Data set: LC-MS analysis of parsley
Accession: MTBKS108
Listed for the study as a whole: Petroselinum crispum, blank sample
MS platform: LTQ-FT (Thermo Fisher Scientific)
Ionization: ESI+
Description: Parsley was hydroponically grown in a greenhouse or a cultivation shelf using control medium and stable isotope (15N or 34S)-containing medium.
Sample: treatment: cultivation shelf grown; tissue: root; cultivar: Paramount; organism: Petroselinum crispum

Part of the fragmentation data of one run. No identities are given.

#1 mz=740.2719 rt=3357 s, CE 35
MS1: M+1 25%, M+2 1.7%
peaks = [(341.255, 26), (433.293, 6), (508.139, 6), (593.283, 62), (611.351, 100), (665.305, 16), (721.259, 5), (722.335, 36)]

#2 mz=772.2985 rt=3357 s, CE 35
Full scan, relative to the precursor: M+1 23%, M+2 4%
peaks = [(447.298, 6), (525.200, 5), (589.357, 5), (607.322, 12), (625.310, 25), (643.371, 14), (697.331, 4), (718.468, 7), (722.262, 13), (736.276, 21), (740.327, 22), (754.252, 100)]

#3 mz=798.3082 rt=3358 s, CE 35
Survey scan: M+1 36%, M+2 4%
peaks = [(550.164, 8), (561.360, 14), (567.382, 5), (577.457, 9), (578.293, 38), (595.152, 12), (596.374, 10), (636.398, 19), (651.390, 7), (652.382, 43), (653.402, 100), (669.359, 7), (670.370, 35), (671.344, 67), (707.373, 9), (724.429, 7), (725.363, 10), (763.338, 8), (764.457, 9), (781.321, 62), (782.386, 67)]

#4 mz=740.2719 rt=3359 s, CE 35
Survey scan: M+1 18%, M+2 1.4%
peaks = [(341.227, 32), (432.382, 6), (433.344, 8), (508.392, 5), (593.308, 68), (611.307, 100), (665.431, 14), (721.507, 8), (722.325, 51)]

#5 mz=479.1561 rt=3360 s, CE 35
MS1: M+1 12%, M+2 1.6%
peaks = [(175.039, 9), (231.041, 100), (461.194, 5)]

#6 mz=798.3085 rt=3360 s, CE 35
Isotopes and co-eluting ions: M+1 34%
peaks = [(533.286, 7), (550.186, 6), (560.735, 5), (561.435, 16), (577.567, 5), (578.264, 42), (595.298, 5), (596.392, 9), (635.513, 6), (636.337, 18), (651.304, 5), (652.288, 26), (653.420, 100), (669.334, 6), (670.539, 29), (671.443, 58), (707.417, 9), (725.343, 11), (764.437, 8), (781.340, 36), (782.355, 63)]

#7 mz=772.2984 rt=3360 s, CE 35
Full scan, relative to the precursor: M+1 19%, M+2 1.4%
peaks = [(447.242, 6), (593.284, 5), (607.174, 9), (625.294, 20), (643.308, 20), (697.294, 10), (718.161, 5), (722.295, 9), (736.232, 25), (740.378, 19), (754.239, 100)]

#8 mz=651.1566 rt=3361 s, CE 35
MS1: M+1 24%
peaks = [(271.088, 100), (433.127, 5), (519.167, 62), (565.221, 5)]

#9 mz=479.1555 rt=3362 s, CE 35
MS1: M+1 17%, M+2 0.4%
peaks = [(175.061, 10), (231.026, 100)]

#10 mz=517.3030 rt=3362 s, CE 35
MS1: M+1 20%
peaks = [(388.316, 100), (499.378, 7), (500.459, 12)]

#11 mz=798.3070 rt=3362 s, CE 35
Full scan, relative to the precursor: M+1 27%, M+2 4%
peaks = [(533.340, 5), (550.275, 9), (561.414, 19), (578.283, 47), (595.287, 4), (596.330, 6), (635.507, 4), (636.284, 16), (651.385, 5), (652.476, 28), (653.306, 100), (670.472, 17), (671.415, 69), (707.272, 11), (725.223, 11), (764.457, 11), (781.288, 31), (782.396, 58)]

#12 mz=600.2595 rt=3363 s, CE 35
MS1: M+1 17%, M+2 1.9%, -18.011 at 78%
peaks = [(245.084, 22), (263.264, 5), (308.130, 5), (313.247, 8), (325.239, 20), (343.224, 10), (368.349, 5), (435.243, 43), (442.293, 4), (452.355, 5), (453.262, 74), (454.348, 7), (471.325, 100), (472.303, 13), (489.361, 5), (507.380, 6), (525.297, 28), (564.302, 19), (581.516, 11), (582.332, 74), (583.422, 4)]

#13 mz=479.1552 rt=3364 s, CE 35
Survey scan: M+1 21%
peaks = [(175.040, 10), (231.062, 100)]

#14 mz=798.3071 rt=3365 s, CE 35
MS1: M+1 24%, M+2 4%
peaks = [(491.300, 5), (559.267, 4), (576.360, 16), (594.346, 13), (651.238, 76), (668.603, 9), (669.425, 54), (705.403, 6), (723.328, 16), (762.340, 15), (779.552, 17), (780.423, 100)]

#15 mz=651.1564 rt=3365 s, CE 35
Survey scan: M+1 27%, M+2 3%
peaks = [(271.096, 100), (272.105, 35), (433.187, 4), (519.157, 54), (520.229, 33), (565.185, 5)]

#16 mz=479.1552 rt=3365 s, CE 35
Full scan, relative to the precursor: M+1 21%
peaks = [(175.015, 10), (231.065, 100), (232.174, 34)]

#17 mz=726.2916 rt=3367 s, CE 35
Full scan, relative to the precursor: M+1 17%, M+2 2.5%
peaks = [(401.162, 5), (418.140, 4), (548.435, 7), (562.320, 4), (579.310, 52), (597.468, 14), (633.420, 7), (651.387, 5), (708.286, 100)]

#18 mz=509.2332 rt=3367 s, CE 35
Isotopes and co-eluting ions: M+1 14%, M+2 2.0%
peaks = [(351.320, 8), (388.260, 100), (491.268, 25), (492.423, 7)]

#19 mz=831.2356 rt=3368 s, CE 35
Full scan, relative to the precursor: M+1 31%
peaks = [(271.032, 100), (313.153, 7), (367.248, 4), (519.182, 94), (565.350, 6), (583.287, 17), (683.481, 7), (701.410, 11), (812.302, 13), (813.354, 15)]

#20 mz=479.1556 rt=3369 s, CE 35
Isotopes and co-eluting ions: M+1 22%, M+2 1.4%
peaks = [(174.996, 9), (231.052, 100), (232.079, 36)]

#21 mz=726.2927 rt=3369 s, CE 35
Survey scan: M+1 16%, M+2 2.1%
peaks = [(367.305, 6), (401.342, 5), (476.296, 5), (496.237, 5), (548.421, 9), (562.199, 7), (579.322, 76), (597.416, 12), (633.309, 10), (707.795, 15), (708.448, 100)]

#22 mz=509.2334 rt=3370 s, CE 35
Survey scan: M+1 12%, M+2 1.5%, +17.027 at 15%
peaks = [(351.284, 5), (388.323, 100), (422.341, 5), (491.265, 18), (492.438, 5)]

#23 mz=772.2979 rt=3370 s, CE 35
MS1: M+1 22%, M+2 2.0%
peaks = [(591.344, 4), (626.290, 4), (627.300, 17), (644.334, 6), (719.302, 6), (720.256, 11), (737.237, 15), (738.320, 12), (741.306, 5), (755.397, 35), (756.338, 100)]

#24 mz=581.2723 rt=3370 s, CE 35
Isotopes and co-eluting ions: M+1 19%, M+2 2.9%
peaks = [(427.294, 6), (433.179, 6), (435.298, 18), (452.421, 7), (536.424, 27), (546.413, 4), (562.357, 5), (563.542, 21), (564.382, 100), (565.439, 6)]

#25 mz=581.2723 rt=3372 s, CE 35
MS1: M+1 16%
peaks = [(427.345, 6), (433.335, 6), (435.240, 19), (452.384, 8), (536.381, 28), (562.364, 5), (563.495, 19), (564.428, 100), (565.459, 6)]

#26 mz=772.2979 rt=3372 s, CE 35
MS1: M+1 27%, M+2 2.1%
peaks = [(608.268, 4), (627.338, 15), (644.214, 6), (719.274, 8), (720.372, 10), (737.223, 23), (738.263, 14), (755.281, 36), (756.371, 100)]

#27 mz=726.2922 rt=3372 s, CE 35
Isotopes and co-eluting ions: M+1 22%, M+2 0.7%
peaks = [(401.321, 4), (419.447, 4), (433.271, 4), (496.434, 4), (548.453, 12), (579.416, 91), (597.432, 14), (633.400, 7), (651.425, 6), (707.826, 35), (708.477, 100)]

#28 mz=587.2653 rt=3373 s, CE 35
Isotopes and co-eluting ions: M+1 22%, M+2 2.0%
peaks = [(457.242, 4), (551.328, 7), (568.615, 18), (569.361, 100)]

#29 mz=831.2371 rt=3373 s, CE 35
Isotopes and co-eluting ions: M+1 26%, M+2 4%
peaks = [(271.156, 100), (367.194, 4), (519.086, 74), (565.287, 6), (583.266, 23), (701.305, 8), (812.253, 8), (813.256, 15)]

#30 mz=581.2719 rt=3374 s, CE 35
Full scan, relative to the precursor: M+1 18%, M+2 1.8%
peaks = [(427.234, 5), (433.263, 6), (435.305, 16), (452.392, 5), (536.443, 27), (563.416, 17), (564.354, 100), (565.354, 5)]

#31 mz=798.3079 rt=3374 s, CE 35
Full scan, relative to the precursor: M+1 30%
peaks = [(275.241, 5), (343.214, 9), (489.338, 8), (506.295, 5), (507.352, 9), (576.303, 8), (633.367, 12), (634.373, 11), (651.331, 100), (668.441, 8), (669.405, 22), (723.372, 6), (762.407, 19), (780.260, 73)]

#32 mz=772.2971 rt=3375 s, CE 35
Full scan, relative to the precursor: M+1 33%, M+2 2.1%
peaks = [(591.271, 6), (626.213, 4), (627.314, 14), (644.312, 5), (719.321, 10), (720.411, 9), (737.198, 30), (738.379, 15), (755.241, 37), (756.275, 100)]

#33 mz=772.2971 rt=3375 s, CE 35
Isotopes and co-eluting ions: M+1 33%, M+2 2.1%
peaks = [(308.208, 4), (447.197, 4), (589.227, 8), (607.238, 16), (608.342, 5), (625.292, 13), (626.308, 5), (643.257, 20), (644.319, 7), (697.321, 8), (718.271, 24), (719.385, 7), (722.282, 8), (736.232, 82), (737.319, 22), (740.342, 9), (754.234, 100), (755.265, 28)]

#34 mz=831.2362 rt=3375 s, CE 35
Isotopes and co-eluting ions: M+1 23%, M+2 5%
peaks = [(271.120, 100), (313.165, 8), (519.228, 62), (565.193, 7), (583.325, 16), (812.351, 14), (813.356, 13)]

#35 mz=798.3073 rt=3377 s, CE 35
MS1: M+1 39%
peaks = [(275.241, 6), (343.188, 11), (489.279, 8), (507.288, 9), (576.407, 8), (633.351, 15), (634.370, 11), (651.351, 100), (669.209, 23), (723.290, 4), (762.417, 19), (780.273, 67)]

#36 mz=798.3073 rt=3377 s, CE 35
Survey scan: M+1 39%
peaks = [(275.271, 6), (343.194, 11), (489.295, 9), (507.294, 9), (576.283, 8), (633.421, 14), (634.410, 13), (651.360, 100), (652.357, 24), (669.288, 27), (670.374, 5), (723.317, 5), (762.393, 19), (763.424, 6), (780.292, 75), (781.332, 21)]

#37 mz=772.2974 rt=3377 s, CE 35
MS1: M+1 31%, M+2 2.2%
peaks = [(447.236, 6), (589.326, 7), (607.184, 16), (608.326, 5), (625.300, 16), (643.258, 21), (644.231, 5), (697.334, 9), (718.292, 27), (719.302, 6), (722.346, 8), (736.248, 79), (737.375, 25), (740.358, 6), (754.311, 100), (755.369, 29)]

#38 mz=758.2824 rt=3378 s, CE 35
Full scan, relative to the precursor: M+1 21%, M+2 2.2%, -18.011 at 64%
peaks = [(593.370, 5), (610.364, 8), (611.325, 40), (628.247, 14), (629.300, 11), (722.351, 25), (739.537, 21), (740.412, 100)]

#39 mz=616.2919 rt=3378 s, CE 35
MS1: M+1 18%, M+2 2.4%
peaks = [(257.067, 5), (308.209, 8), (437.290, 34), (455.296, 13), (469.233, 9), (541.399, 5), (566.398, 23), (584.193, 7), (598.277, 100)]

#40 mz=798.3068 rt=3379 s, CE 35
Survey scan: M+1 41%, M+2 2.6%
peaks = [(274.195, 4), (275.248, 6), (343.231, 11), (489.349, 8), (507.375, 8), (576.315, 8), (633.362, 13), (634.379, 12), (651.382, 100), (652.395, 12), (669.293, 25), (723.320, 5), (762.382, 18), (780.292, 72), (781.429, 10)]

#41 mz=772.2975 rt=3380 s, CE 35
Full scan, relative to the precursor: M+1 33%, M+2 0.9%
peaks = [(447.256, 6), (465.223, 4), (589.342, 11), (607.338, 20), (625.321, 13), (643.284, 18), (697.399, 11), (718.381, 29), (722.377, 7), (736.216, 80), (740.346, 10), (754.241, 100)]

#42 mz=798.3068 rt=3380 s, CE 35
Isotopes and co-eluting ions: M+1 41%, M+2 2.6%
peaks = [(274.145, 5), (275.264, 5), (343.243, 10), (344.230, 5), (490.278, 5), (491.326, 7), (508.375, 7), (509.362, 8), (578.336, 16), (634.452, 8), (635.429, 17), (636.428, 11), (651.517, 16), (652.413, 56), (653.342, 100), (670.306, 14), (671.382, 35), (725.336, 5), (763.264, 12), (764.388, 17), (781.310, 44), (782.299, 65)]

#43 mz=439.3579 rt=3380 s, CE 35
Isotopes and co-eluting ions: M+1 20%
peaks = [(147.085, 4), (191.070, 100), (201.175, 7), (203.118, 32), (205.163, 7), (217.207, 14), (247.211, 6), (249.168, 16), (365.240, 4), (393.430, 21), (421.426, 12)]

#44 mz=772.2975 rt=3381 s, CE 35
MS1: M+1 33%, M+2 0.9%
peaks = [(308.120, 4), (447.208, 4), (589.361, 9), (607.252, 16), (608.306, 5), (625.308, 17), (626.342, 5), (643.258, 20), (644.397, 5), (697.406, 9), (718.293, 24), (719.336, 9), (722.350, 6), (736.237, 81), (737.236, 22), (740.404, 10), (754.245, 100), (755.355, 25)]

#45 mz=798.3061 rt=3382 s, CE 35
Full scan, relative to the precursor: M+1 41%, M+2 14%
peaks = [(275.324, 6), (343.227, 11), (489.232, 9), (507.346, 9), (576.343, 7), (633.382, 14), (634.412, 11), (651.389, 100), (652.328, 6), (669.292, 23), (723.275, 5), (762.375, 19), (780.329, 69)]

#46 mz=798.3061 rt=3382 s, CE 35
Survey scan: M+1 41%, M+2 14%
peaks = [(275.169, 9), (343.200, 16), (489.127, 7), (490.246, 9), (491.326, 7), (507.459, 6), (508.374, 8), (577.410, 7), (578.316, 13), (634.375, 15), (635.354, 24), (636.318, 12), (651.498, 27), (652.389, 90), (653.343, 100), (669.462, 7), (670.320, 22), (671.344, 31), (763.349, 18), (764.350, 19), (781.323, 70), (782.330, 74)]

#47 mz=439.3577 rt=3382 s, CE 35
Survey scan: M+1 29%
peaks = [(134.975, 5), (189.111, 6), (191.107, 100), (201.181, 8), (203.207, 33), (205.185, 7), (217.163, 13), (231.208, 4), (245.212, 6), (249.129, 16), (393.390, 26), (421.384, 9)]

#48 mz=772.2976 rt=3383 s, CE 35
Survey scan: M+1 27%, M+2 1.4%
peaks = [(271.189, 6), (447.309, 5), (589.197, 11), (607.201, 19), (625.222, 18), (643.342, 16), (697.320, 11), (718.263, 31), (722.321, 7), (736.203, 78), (740.349, 9), (754.216, 100)]

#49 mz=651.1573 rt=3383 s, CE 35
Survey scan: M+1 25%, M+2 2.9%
peaks = [(271.048, 100), (433.181, 5), (519.123, 62), (565.165, 6)]

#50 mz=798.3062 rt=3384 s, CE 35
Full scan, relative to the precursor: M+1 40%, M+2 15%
peaks = [(274.173, 7), (275.208, 8), (343.257, 13), (344.216, 6), (490.336, 9), (491.383, 7), (508.332, 9), (577.334, 8), (578.359, 9), (634.395, 17), (635.378, 21), (636.416, 10), (651.536, 28), (652.401, 100), (653.334, 82), (669.485, 7), (670.308, 22), (671.287, 20), (763.387, 23), (764.353, 16), (781.302, 72), (782.328, 57)]

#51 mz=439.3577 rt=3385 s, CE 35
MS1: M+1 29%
peaks = [(191.096, 100), (201.141, 7), (203.087, 34), (205.127, 7), (217.197, 13), (231.175, 6), (245.263, 5), (249.172, 15), (393.468, 26), (421.235, 11)]

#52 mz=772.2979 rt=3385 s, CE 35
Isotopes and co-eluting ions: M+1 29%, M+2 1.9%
peaks = [(271.093, 8), (447.202, 6), (589.242, 12), (607.308, 15), (625.379, 16), (643.360, 19), (697.397, 9), (718.325, 30), (722.322, 6), (736.189, 83), (740.373, 13), (754.250, 100)]

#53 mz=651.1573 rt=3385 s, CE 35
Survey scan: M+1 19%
peaks = [(271.116, 100), (433.166, 5), (519.160, 68), (565.172, 5)]

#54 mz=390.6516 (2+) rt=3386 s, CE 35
peaks = [(129.996, 11), (274.259, 8), (275.229, 23), (309.266, 8), (326.161, 54), (328.089, 6), (340.905, 6), (359.258, 25), (367.809, 5), (372.344, 8), (373.223, 13), (377.321, 5), (381.973, 100), (382.862, 6), (488.515, 6), (489.380, 9), (506.276, 19), (507.281, 7), (633.546, 6), (634.353, 8), (651.339, 34), (652.388, 5)]

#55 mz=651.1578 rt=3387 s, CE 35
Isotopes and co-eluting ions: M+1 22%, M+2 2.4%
peaks = [(271.057, 100), (433.135, 5), (519.132, 64), (565.176, 5)]

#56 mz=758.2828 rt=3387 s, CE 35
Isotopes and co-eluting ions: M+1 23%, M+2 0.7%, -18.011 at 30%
peaks = [(593.437, 9), (611.406, 64), (629.354, 14), (722.313, 53), (740.284, 100)]

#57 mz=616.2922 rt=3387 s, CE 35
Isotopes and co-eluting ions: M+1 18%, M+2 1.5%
peaks = [(215.087, 6), (231.133, 6), (257.054, 14), (277.189, 15), (437.263, 71), (455.261, 43), (469.383, 8), (473.306, 13), (541.411, 10), (566.398, 7), (580.419, 4), (598.293, 100)]

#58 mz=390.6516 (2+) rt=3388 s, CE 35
peaks = [(129.960, 17), (263.237, 6), (274.260, 8), (275.243, 25), (309.240, 12), (317.443, 8), (325.588, 6), (326.189, 42), (326.862, 8), (328.177, 5), (341.250, 12), (353.490, 8), (359.274, 28), (372.288, 10), (373.187, 13), (377.329, 6), (381.934, 100), (382.795, 8), (489.392, 11), (506.269, 22), (634.423, 15), (651.364, 38)]

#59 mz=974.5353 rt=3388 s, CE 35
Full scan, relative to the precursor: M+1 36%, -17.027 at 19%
peaks = [(328.141, 6), (541.974, 6), (642.476, 7), (646.367, 8), (667.391, 8), (686.445, 16), (827.449, 8), (845.412, 85), (899.331, 8), (942.533, 12), (953.463, 8), (956.435, 100)]

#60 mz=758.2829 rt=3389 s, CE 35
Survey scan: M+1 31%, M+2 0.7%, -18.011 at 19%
peaks = [(593.378, 11), (611.323, 69), (628.467, 5), (629.288, 14), (683.433, 4), (722.368, 55), (740.280, 100)]

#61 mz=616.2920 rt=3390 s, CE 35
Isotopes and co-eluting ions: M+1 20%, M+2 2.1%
peaks = [(215.100, 6), (231.042, 9), (257.129, 12), (277.177, 18), (437.264, 66), (455.292, 42), (469.325, 5), (473.259, 13), (541.308, 11), (566.413, 7), (580.327, 5), (598.255, 100)]

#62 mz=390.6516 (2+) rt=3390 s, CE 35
peaks = [(130.015, 17), (274.184, 5), (275.283, 26), (309.158, 13), (317.447, 6), (326.259, 64), (328.193, 6), (340.978, 11), (343.260, 5), (353.140, 6), (359.289, 29), (372.644, 9), (373.355, 12), (377.308, 11), (381.851, 100), (382.814, 5), (488.238, 6), (489.348, 8), (506.288, 21), (507.333, 7), (634.447, 8), (651.329, 30)]

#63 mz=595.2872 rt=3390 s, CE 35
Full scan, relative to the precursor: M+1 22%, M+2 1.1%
peaks = [(466.313, 15), (470.466, 4), (487.346, 69), (488.360, 4), (505.378, 69), (517.328, 6), (518.351, 9), (535.392, 78), (577.332, 70), (578.461, 100)]
